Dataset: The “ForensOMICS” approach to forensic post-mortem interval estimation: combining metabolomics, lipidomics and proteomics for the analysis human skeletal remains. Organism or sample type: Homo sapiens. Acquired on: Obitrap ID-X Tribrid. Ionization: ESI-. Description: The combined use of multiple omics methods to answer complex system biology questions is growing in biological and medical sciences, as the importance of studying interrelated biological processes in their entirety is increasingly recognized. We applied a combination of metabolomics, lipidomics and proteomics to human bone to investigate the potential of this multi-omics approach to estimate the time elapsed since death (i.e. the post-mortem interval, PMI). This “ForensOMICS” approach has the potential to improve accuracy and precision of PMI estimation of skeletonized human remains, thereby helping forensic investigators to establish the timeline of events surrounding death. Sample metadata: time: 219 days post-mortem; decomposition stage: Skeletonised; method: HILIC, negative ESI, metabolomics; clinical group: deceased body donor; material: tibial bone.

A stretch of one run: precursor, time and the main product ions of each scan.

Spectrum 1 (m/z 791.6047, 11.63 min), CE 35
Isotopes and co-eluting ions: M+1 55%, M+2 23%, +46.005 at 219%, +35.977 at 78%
++++, 70-100%: 655.5490
+++, 30-70%: 745.5989
++, 10-30%: 627.5181, 699.5582, 745.4011
+, 0-10%: 95.8687, 122.1315, 336.6872, 348.0782, 457.3110, 543.7949, 779.2747

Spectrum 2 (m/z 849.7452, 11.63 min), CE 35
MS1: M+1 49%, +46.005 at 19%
++++, 70-100%: 849.7469
+++, 30-70%: 671.5220, 713.5721
++, 10-30%: 162.1569, 398.2417, 541.6451, 548.2229, 639.8336, 803.6254

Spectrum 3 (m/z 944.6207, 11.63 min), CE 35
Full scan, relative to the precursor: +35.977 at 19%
++++, 70-100%: 156.1153, 172.9481, 215.9132, 268.9334, 403.4598, 483.1037, 697.4678, 747.6827, 823.2403, 867.3632
+++, 30-70%: 104.8479, 108.1207, 127.0298, 140.1660

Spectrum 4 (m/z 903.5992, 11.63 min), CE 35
++++, 70-100%: 112.9848
+++, 30-70%: 118.8820, 201.9708, 244.0926, 282.1506, 393.3175, 777.5421
++, 10-30%: 99.8882, 102.9202

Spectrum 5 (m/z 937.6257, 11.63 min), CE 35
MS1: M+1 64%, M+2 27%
++++, 70-100%: 892.6219
++, 10-30%: 512.6910, 760.5250
+, 0-10%: 104.8662, 109.9606, 110.0654, 112.0369, 121.1423, 125.8421, 151.0421, 312.1455, 433.5100, 513.2286, 630.6765

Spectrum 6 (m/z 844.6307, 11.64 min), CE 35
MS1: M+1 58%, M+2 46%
++++, 70-100%: 527.8209, 627.5170
+++, 30-70%: 117.0708, 187.9980, 208.0630, 212.2455, 213.9004, 287.2537
++, 10-30%: 89.9350, 93.8652

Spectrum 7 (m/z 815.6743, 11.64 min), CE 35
++++, 70-100%: 279.9771, 283.7649, 293.8551, 337.1067, 532.0664, 713.2410
+++, 30-70%: 96.8638, 125.8283, 131.1613, 150.9099

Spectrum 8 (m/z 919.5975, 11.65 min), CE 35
++++, 70-100%: 741.6045
+++, 30-70%: 873.7003

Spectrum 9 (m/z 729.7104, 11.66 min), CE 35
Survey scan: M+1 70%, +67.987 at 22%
++++, 70-100%: 729.7161
++, 10-30%: 91.9473, 113.8929, 182.8453, 193.0990, 199.1709, 199.1810, 201.2425, 213.1856, 214.8318, 457.8798, 480.9863, 579.0510

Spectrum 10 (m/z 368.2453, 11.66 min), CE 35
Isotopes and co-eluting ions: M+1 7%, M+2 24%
++++, 70-100%: 224.0758, 296.0968, 324.0920
++, 10-30%: 70.9621, 79.9811, 152.8810, 366.4146

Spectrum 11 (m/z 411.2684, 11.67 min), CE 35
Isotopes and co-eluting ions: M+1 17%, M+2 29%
++++, 70-100%: 78.9184, 95.0198, 119.1436, 164.8411, 185.1371, 209.9759, 334.0807, 406.3645
+++, 30-70%: 93.1083, 323.3120

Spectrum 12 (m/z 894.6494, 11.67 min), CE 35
++++, 70-100%: 109.9008, 173.8272, 175.2251, 189.8184, 373.4149, 409.7902, 544.5263
+++, 30-70%: 95.0502, 102.8753, 105.8956, 137.8889

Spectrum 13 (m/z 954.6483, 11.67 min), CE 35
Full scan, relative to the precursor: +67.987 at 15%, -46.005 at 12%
++++, 70-100%: 909.6462
+++, 30-70%: 777.5417
++, 10-30%: 819.5806
+, 0-10%: 399.4678, 722.3566, 776.5480, 802.5732, 891.6208

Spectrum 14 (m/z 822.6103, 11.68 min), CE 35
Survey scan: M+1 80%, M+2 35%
++++, 70-100%: 149.1405, 216.1961, 254.2829, 340.7980, 363.9638, 368.1562, 464.0895, 556.4448, 691.5646, 692.7432
+++, 30-70%: 111.9457, 130.0967

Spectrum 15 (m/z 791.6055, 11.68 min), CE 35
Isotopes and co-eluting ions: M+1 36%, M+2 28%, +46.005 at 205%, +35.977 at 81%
++++, 70-100%: 655.5494
+++, 30-70%: 627.5181, 745.5987
+, 0-10%: 171.8206, 229.9172, 297.0577, 408.0058, 540.2267, 585.2629, 586.4648, 616.5126, 699.5521, 741.6731, 774.5221

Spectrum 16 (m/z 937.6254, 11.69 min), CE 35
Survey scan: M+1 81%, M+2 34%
++++, 70-100%: 892.6208
++, 10-30%: 760.5281
+, 0-10%: 101.8991, 107.1168, 134.8833, 137.1529, 141.9407, 144.8226, 150.0172, 182.9880, 184.1776, 259.8500, 295.3521, 777.4913

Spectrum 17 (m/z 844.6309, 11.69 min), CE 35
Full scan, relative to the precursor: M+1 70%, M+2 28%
++++, 70-100%: 226.0638, 335.0356, 342.8585, 352.7183, 380.7984, 571.0530, 627.5102
+++, 30-70%: 101.9628, 107.1237, 121.0684, 125.9737, 158.1989, 173.8995

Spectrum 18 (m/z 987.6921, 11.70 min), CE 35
++++, 70-100%: 941.7798
+, 0-10%: 687.4822, 819.5811

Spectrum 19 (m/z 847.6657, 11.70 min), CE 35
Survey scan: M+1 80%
++++, 70-100%: 669.5660, 801.6613
+++, 30-70%: 627.5178
++, 10-30%: 137.1802, 202.8595, 204.1374, 211.8089, 277.9337, 366.6970, 392.1330, 470.9434, 529.7819, 741.6021, 759.6174

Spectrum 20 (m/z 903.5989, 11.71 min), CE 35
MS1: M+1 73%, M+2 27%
++++, 70-100%: 112.9848
+++, 30-70%: 98.8963, 300.9097, 704.0402
++, 10-30%: 94.0044, 107.9146

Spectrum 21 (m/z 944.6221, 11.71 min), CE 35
++++, 70-100%: 235.0165, 351.7603, 470.2612, 894.2948, 908.6467, 922.6033
+++, 30-70%: 112.9849, 124.1361, 245.8403, 245.8571

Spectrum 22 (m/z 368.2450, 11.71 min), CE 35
++++, 70-100%: 224.0758, 324.0916
+++, 30-70%: 82.0478, 129.1240, 199.0447, 296.0968, 346.1922
++, 10-30%: 66.0710, 97.8958, 167.8879, 167.9710

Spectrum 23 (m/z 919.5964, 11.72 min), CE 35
++++, 70-100%: 741.6042
+++, 30-70%: 873.7000
+, 0-10%: 609.5070

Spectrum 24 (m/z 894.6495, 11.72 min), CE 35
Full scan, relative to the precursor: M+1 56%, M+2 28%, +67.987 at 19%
++++, 70-100%: 131.8924, 194.1344, 231.9260, 666.1910, 780.1094, 856.7722
+++, 30-70%: 100.0125, 115.1026

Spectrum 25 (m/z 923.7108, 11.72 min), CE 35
++++, 70-100%: 745.6033, 877.7000
+++, 30-70%: 116.0712, 127.8750, 197.8013, 297.1677, 503.5086, 534.5005, 545.5431, 588.0125, 743.6068, 744.6103

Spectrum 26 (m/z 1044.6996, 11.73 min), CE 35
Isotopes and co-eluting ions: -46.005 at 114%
++++, 70-100%: 867.6019, 909.6435
+++, 30-70%: 777.5464
++, 10-30%: 164.9352, 181.1396, 186.9752, 220.7644, 503.3513, 724.0579, 905.1771

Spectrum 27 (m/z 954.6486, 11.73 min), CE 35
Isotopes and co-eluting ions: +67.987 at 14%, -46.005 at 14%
++++, 70-100%: 909.6461
+++, 30-70%: 777.5421
++, 10-30%: 819.5797
+, 0-10%: 293.2441, 687.4849, 759.5300, 789.5505, 802.5732, 806.3177, 891.6296

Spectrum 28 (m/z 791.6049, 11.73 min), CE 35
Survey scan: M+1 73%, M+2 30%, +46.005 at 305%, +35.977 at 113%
++++, 70-100%: 655.5499, 745.5988
+++, 30-70%: 627.5179
++, 10-30%: 178.8696, 204.0847, 278.2508, 491.4737, 502.3013, 510.2790, 631.0677
+, 0-10%: 137.1785, 153.0572, 168.1616, 201.7843

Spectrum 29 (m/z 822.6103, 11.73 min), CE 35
++++, 70-100%: 262.3248, 371.3298, 478.0853, 602.6510
+++, 30-70%: 94.8959, 103.0132, 107.0056, 156.8130

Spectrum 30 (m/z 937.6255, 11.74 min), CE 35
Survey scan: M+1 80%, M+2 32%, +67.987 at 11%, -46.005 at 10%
++++, 70-100%: 892.6212
+, 0-10%: 107.9975, 119.9535, 186.2402, 190.1740, 199.7898, 214.9998, 506.7487, 583.4832, 677.2504

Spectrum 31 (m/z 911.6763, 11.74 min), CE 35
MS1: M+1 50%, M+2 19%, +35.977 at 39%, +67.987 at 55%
++++, 70-100%: 866.5956
++, 10-30%: 776.5493
+, 0-10%: 101.0563, 102.9007, 115.9453, 135.9076, 143.9915, 263.0841, 288.0131, 294.0133, 313.0194, 374.7944, 572.8619, 857.8773

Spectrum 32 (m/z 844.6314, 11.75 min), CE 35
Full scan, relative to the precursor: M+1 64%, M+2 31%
++++, 70-100%: 191.7938, 229.7922, 284.0588, 297.2022, 432.0182, 514.6248
+++, 30-70%: 101.9137, 129.0704, 146.9146, 266.1022, 282.0282, 504.9767, 521.3519

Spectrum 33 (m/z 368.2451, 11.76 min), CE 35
++++, 70-100%: 224.0762, 324.0903
+++, 30-70%: 164.8390, 198.9215, 224.7907, 265.0620, 286.0404, 293.0152, 296.0970, 345.2864

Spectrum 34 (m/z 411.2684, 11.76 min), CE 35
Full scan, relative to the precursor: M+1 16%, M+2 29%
++++, 70-100%: 78.9183, 131.8802, 177.8285, 213.8490, 362.7124
+++, 30-70%: 200.2100, 254.9860

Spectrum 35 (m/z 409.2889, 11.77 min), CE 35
++++, 70-100%: 160.9315, 184.8477, 191.1568, 278.0574, 314.9911, 394.1344

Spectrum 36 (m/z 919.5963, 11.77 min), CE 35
++++, 70-100%: 741.6041
+++, 30-70%: 873.6998
+, 0-10%: 609.5073

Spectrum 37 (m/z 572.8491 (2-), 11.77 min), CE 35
++++, 70-100%: 173.4090
+++, 30-70%: 164.9263, 173.3994, 368.8874
++, 10-30%: 174.9551, 232.9129, 242.9424, 290.6955, 300.9004, 504.7290, 526.3347, 564.8638, 879.0139
+, 0-10%: 674.7760

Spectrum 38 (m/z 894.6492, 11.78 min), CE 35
++++, 70-100%: 227.8615, 298.7250, 367.2068, 379.4164, 428.7811, 445.4394, 503.4288, 597.2514
+++, 30-70%: 104.0575, 108.8511, 122.0855, 136.9057, 144.9202, 151.9262

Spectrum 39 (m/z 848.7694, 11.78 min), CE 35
++++, 70-100%: 670.5676, 802.6630
+++, 30-70%: 628.5215, 669.5615, 840.0626
++, 10-30%: 277.9382, 313.2198, 325.7570, 372.4542, 395.6567, 505.7350, 572.9542, 612.2144, 791.5936

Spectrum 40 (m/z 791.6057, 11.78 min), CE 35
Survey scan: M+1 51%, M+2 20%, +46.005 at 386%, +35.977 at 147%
++++, 70-100%: 655.5493
+++, 30-70%: 627.5176, 745.6002
++, 10-30%: 543.0838, 699.5613
+, 0-10%: 108.9206, 114.9184, 174.8318, 192.8152, 211.8317, 384.4400, 429.8253

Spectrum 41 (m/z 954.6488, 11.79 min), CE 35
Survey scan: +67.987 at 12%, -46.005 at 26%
++++, 70-100%: 910.6445
+++, 30-70%: 778.5416
++, 10-30%: 820.5849
+, 0-10%: 177.9139, 197.1279, 267.3206, 269.0735, 313.8484, 393.7565, 395.0126, 434.0186, 443.7836

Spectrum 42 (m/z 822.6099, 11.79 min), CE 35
++++, 70-100%: 329.2273, 354.3398, 490.8636, 516.4664, 652.5026
+++, 30-70%: 96.0526, 156.9869, 181.8148

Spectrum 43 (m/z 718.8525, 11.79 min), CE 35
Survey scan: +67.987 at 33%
++++, 70-100%: 174.9565
+++, 30-70%: 238.9438, 242.9435, 310.9300
++, 10-30%: 139.9934, 142.8803, 185.8315, 348.0533

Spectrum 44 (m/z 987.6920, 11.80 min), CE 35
++++, 70-100%: 941.7793
+, 0-10%: 687.4852, 819.5800, 923.7646

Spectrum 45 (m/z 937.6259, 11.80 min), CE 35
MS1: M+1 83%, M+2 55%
++++, 70-100%: 892.6207
+, 0-10%: 123.9670, 155.0681, 160.1743, 564.5911, 581.5661

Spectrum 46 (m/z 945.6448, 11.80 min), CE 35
++++, 70-100%: 112.9849, 778.5359
+++, 30-70%: 124.0062, 131.8698, 151.0432, 171.9994, 309.2176, 340.8197, 368.8863, 470.7951, 486.9497, 669.4455, 741.5175, 820.5895

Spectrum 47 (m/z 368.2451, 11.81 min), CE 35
++++, 70-100%: 224.0760, 296.0957, 324.0918
+++, 30-70%: 68.0971, 95.9456, 152.1407, 174.9513, 260.2235, 268.0661, 289.0615

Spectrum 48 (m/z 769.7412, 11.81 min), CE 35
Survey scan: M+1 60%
++++, 70-100%: 769.7405
++, 10-30%: 227.2004, 255.2317
+, 0-10%: 88.0128, 91.0991, 97.8844, 135.8524, 149.0416, 159.1409, 198.2129, 257.0369, 282.2384, 283.2613, 705.4930

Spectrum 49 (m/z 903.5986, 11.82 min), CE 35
++++, 70-100%: 112.9849, 438.8385, 774.5936
+++, 30-70%: 104.0588, 104.8460, 111.1394, 122.0289, 185.2360, 187.1920, 194.1618, 262.0925, 285.8348, 371.2295

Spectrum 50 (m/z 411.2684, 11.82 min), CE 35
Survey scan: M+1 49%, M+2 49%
++++, 70-100%: 78.9184, 300.0391
+++, 30-70%: 84.9257, 280.1743, 344.1371, 400.0392

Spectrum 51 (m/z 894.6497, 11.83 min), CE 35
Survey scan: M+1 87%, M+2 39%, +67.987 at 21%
++++, 70-100%: 243.7592, 303.0544, 628.8207, 848.6162
+++, 30-70%: 93.8798, 96.0290, 104.8469, 249.2386, 469.4944

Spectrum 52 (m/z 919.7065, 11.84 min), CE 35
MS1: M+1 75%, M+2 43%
++++, 70-100%: 742.6071
+++, 30-70%: 874.7030
++, 10-30%: 741.6042

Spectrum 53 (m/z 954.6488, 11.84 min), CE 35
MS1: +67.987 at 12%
++++, 70-100%: 909.6464
+++, 30-70%: 777.5414
++, 10-30%: 819.5817
+, 0-10%: 232.8527, 269.7857, 285.1146, 762.9137, 774.5490, 849.5752, 891.6230

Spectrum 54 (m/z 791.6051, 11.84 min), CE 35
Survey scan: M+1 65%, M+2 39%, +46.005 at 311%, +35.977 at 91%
++++, 70-100%: 655.5491, 745.5990
+++, 30-70%: 627.5168
++, 10-30%: 144.9395, 173.9790, 252.8853, 287.7350, 528.7755, 574.6440, 628.3110
+, 0-10%: 94.9969, 95.1176, 143.9432

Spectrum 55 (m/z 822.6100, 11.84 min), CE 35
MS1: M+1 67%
++++, 70-100%: 305.3483, 335.1640, 353.9127, 604.4717, 734.7374, 739.3915, 774.7688
+++, 30-70%: 100.0498, 101.0656, 114.8837, 128.8542, 131.1629, 199.0488

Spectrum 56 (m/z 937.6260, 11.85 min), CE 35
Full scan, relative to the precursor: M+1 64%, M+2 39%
++++, 70-100%: 892.6230
+, 0-10%: 104.8619, 119.0368, 135.8606, 159.9766, 162.0064, 185.1250, 201.0625, 240.0041, 318.2299, 605.8590, 677.8745, 760.5267, 908.1148

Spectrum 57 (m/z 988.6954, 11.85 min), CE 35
++++, 70-100%: 942.7830
+, 0-10%: 283.9985, 287.1488, 346.4133, 493.6563, 820.5877, 879.4734

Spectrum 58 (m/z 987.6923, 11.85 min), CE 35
++++, 70-100%: 941.7796
++, 10-30%: 819.5801
+, 0-10%: 687.4847

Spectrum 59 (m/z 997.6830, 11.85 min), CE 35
++++, 70-100%: 819.5814
++, 10-30%: 229.0068, 238.7366, 244.9389, 252.0573, 314.9233, 336.3805, 377.7188, 510.0931, 625.1853, 861.6342, 891.6180
+, 0-10%: 130.0470, 212.9124

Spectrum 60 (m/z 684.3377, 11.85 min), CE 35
++++, 70-100%: 506.3198
+++, 30-70%: 112.9847, 638.4183
++, 10-30%: 168.8498, 200.8873, 225.9960, 315.8577, 608.6620
